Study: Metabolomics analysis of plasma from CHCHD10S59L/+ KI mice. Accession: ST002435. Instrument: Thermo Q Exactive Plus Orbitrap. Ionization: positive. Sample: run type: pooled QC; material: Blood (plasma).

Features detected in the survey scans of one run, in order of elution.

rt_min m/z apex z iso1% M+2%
7.84 282.120 1.9e6 1 13 -
7.86 240.102 9.2e5 1 21 -
7.87 806.557 1.6e6 1 45 -
7.88 689.461 5.0e5 - - -
7.89 688.457 1.3e6 - - -
7.90 706.467 5.3e5 - - -
7.91 61.041 4.9e5 - - -
7.92 690.472 2.1e6 1 36 -
7.92 716.428 1.6e6 1 33 -
7.93 702.434 4.3e5 1 37 -
7.93 700.456 1.9e6 1 40 -
7.94 114.092 4.3e5 - - -
7.95 786.604 4.5e5 - - -
7.95 151.116 5.0e5 - - -
7.96 714.412 5.3e5 - - -
7.96 698.440 5.3e5 1 47 -
7.97 758.572 7.2e5 - - -
7.98 788.546 4.6e5 1 50 -
7.99 83.061 1.2e6 - - -
7.99 254.137 4.3e5 1 12 -
8.00 74.097 1.0e6 - - -
8.00 88.076 1.6e6 - - -
8.00 194.139 9.0e5 1 11 -
8.00 60.082 8.7e5 - - -
8.01 104.135 7.7e5 - - -
8.01 85.029 5.1e5 - - -
8.01 106.087 1.7e6 - - -
8.01 86.061 1.0e6 - - -
8.02 58.066 1.5e6 - - -
8.02 104.078 5.4e5 - - -
8.02 786.603 5.9e5 - - -
8.03 664.420 7.9e5 1 36 -
8.04 58.066 2.3e6 - - -
8.04 104.135 2.8e6 - - -
8.04 313.213 6.9e5 - - -
8.05 717.455 4.5e5 - - -
8.06 59.074 6.3e5 - - -
8.06 58.066 3.0e6 - - -
8.07 59.074 7.1e5 - - -
8.07 734.499 7.1e5 1 60 -
8.07 203.082 4.6e5 - - -
8.08 716.452 9.7e5 - - -
8.08 207.207 7.1e5 - - -
8.08 243.184 7.0e5 - - -
8.09 106.112 2.6e6 - - -
8.10 105.114 2.2e6 - - -
8.10 718.467 5.6e5 1 72 -
8.12 104.078 1.5e6 - - -
8.12 694.468 3.0e6 1 38 11
8.12 674.442 1.2e6 1 54 -
8.13 686.440 5.3e5 - - -
8.13 732.483 4.4e5 - - -
8.13 104.136 2.6e6 - - -
8.14 688.397 2.5e6 - - -
8.14 104.086 6.9e5 - - -
8.14 61.041 6.3e5 - - -
8.14 104.135 2.3e6 - - -
8.14 88.076 1.4e6 - - -
8.15 126.092 6.0e5 - - -
8.15 58.066 1.5e6 - - -
8.15 143.118 5.1e5 - - -
8.15 104.081 5.4e5 - - -
8.16 672.423 2.6e6 1 38 -
8.16 689.401 1.0e6 - - -
8.16 700.397 4.6e5 - - -
8.16 684.424 4.4e5 - - -
8.17 307.202 4.6e5 1 28 -
8.18 104.136 7.2e5 - - -
8.19 693.455 6.6e5 - - -
8.20 692.452 1.6e6 - - -
8.20 648.426 8.7e5 - - -
8.20 678.472 7.1e5 - - -
8.20 61.041 4.8e5 - - -
8.20 342.140 7.4e5 - - -
8.20 489.381 5.6e5 - - -
8.20 94.066 5.1e5 - - -
8.21 106.087 1.7e6 - - -
8.21 702.436 4.2e5 - - -
8.22 83.061 1.1e6 1 6 -
8.22 287.197 4.7e5 1 14 -
8.23 594.414 5.6e5 1 31 10
8.23 224.044 6.5e5 - - -
8.23 680.452 1.3e6 1 36 9
8.23 208.070 7.3e5 1 10 -
8.24 688.457 1.7e6 1 43 -
8.24 104.071 1.0e6 - - -
8.24 676.457 6.9e5 - - -
8.25 72.082 1.3e6 - - -
8.25 170.118 8.1e5 - - -
8.25 100.076 5.4e5 - - -
8.25 224.113 5.4e5 - - -
8.25 61.041 5.1e5 - - -
8.26 280.140 1.3e6 1 13 -
8.26 746.462 7.0e5 1 42 -
8.26 470.300 4.7e5 1 26 -
8.27 660.426 1.1e6 1 40 -
8.27 448.318 7.9e5 - - -
8.27 636.389 2.0e6 1 32 9
8.27 262.129 1.3e6 1 14 -
8.27 86.061 6.3e5 - - -
8.28 706.468 2.8e6 1 42 10
8.28 146.118 6.0e5 - - -
8.30 650.405 6.7e5 1 36 -
8.30 146.118 7.1e5 - - -
8.33 688.420 1.6e6 1 38 -
8.33 684.411 8.2e5 - - -
8.33 704.392 7.1e5 1 43 13
8.33 691.440 6.2e5 - - -
8.33 678.436 6.2e5 - - -
8.34 132.102 1.6e6 - - -
8.34 646.410 2.7e6 1 39 -
8.34 690.437 1.7e6 - - -
8.34 184.074 1.1e6 1 5 -
8.34 678.472 5.0e5 1 39 -
8.35 704.452 1.4e6 1 41 -
8.35 674.381 1.3e6 - - -
8.35 662.429 1.1e6 1 42 -
8.35 658.408 1.8e6 1 37 -
8.37 132.102 1.6e6 - - -
8.37 187.108 1.4e6 - - -
8.37 799.672 7.4e5 1 55 20
8.37 651.445 4.9e5 - - -
8.37 675.384 4.4e5 1 33 13
8.37 83.061 9.9e5 - - -
8.39 674.441 9.0e5 - - -
8.39 809.656 5.2e5 1 57 -
8.41 61.041 4.9e5 - - -
8.41 785.656 2.0e6 1 53 23
8.42 158.093 6.0e5 - - -
8.43 102.056 7.3e5 - - -
8.45 58.066 4.6e5 - - -
8.45 653.424 9.8e5 1 29 -
8.45 674.404 8.5e5 1 41 -
8.45 702.437 5.7e5 1 42 -
8.46 719.435 5.1e5 - - -
8.46 566.383 1.0e6 1 31 -
8.46 698.380 5.0e5 - - -
8.46 827.666 4.0e5 1 53 29
8.47 652.420 2.9e6 - - -
8.47 783.640 7.4e5 - - -
8.47 682.408 5.9e5 1 43 -
8.47 718.431 1.4e6 - - -
8.47 61.041 6.1e5 - - -
8.48 88.076 1.7e6 - - -
8.49 112.076 6.0e5 - - -
8.49 662.405 1.5e6 1 43 -
8.49 161.131 1.1e6 - - -
8.49 686.381 4.5e5 - - -
8.49 238.111 4.4e5 - - -
8.49 672.425 4.0e5 1 48 -
8.50 101.060 1.0e6 - - -
8.51 72.082 1.0e6 - - -
8.51 58.066 1.0e6 - - -
8.51 105.111 9.8e5 - - -
8.51 223.989 4.6e5 - - -
8.51 232.155 4.4e5 - - -
8.51 648.425 3.0e6 1 33 -
8.51 632.394 3.0e6 1 42 -
8.51 139.988 5.5e5 - - -
8.51 670.349 4.7e5 1 43 -
8.51 113.964 4.5e5 - - -
8.51 162.140 8.4e5 1 17 -
8.52 184.986 4.8e5 - - -
8.52 786.603 1.7e6 1 43 16
8.52 760.587 1.4e6 1 44 -
8.52 784.588 6.1e5 1 53 -
8.52 782.572 4.9e5 1 43 -
8.52 580.399 4.2e5 - - -
8.52 84.045 4.1e5 - - -
8.53 83.061 1.1e6 - - -
8.53 160.080 7.5e5 - - -
8.53 160.188 4.3e5 - - -
8.54 705.419 6.0e5 - - -
8.55 757.625 6.1e5 1 47 -
8.55 661.372 4.4e5 1 32 17
8.55 623.417 2.2e6 1 40 -
8.55 88.076 1.7e6 - - -
8.55 645.400 9.5e5 - - -
8.55 164.030 4.1e5 - - -
8.55 704.415 1.6e6 - - -
8.55 72.082 1.0e6 - - -
8.55 698.403 7.9e5 1 40 -
8.55 806.557 4.1e5 1 52 -
8.56 714.377 9.0e5 1 40 -
8.56 648.389 1.5e6 1 32 13
8.56 732.447 9.7e5 1 36 -
8.56 808.573 7.3e5 - - -
8.56 705.593 4.7e5 1 60 12
8.57 61.041 5.7e5 - - -
8.57 144.102 7.6e5 - - -
8.58 170.118 5.2e5 1 12 -
8.59 622.410 3.1e6 - - -
8.59 638.405 9.6e5 - - -
8.59 639.412 9.6e5 1 36 13
8.59 149.101 6.7e5 - - -
8.62 245.150 4.3e5 - - -
8.62 590.437 9.0e5 - - -
8.62 660.389 5.0e5 - - -
8.64 634.410 1.8e6 1 35 -
8.65 589.434 2.5e6 - - -
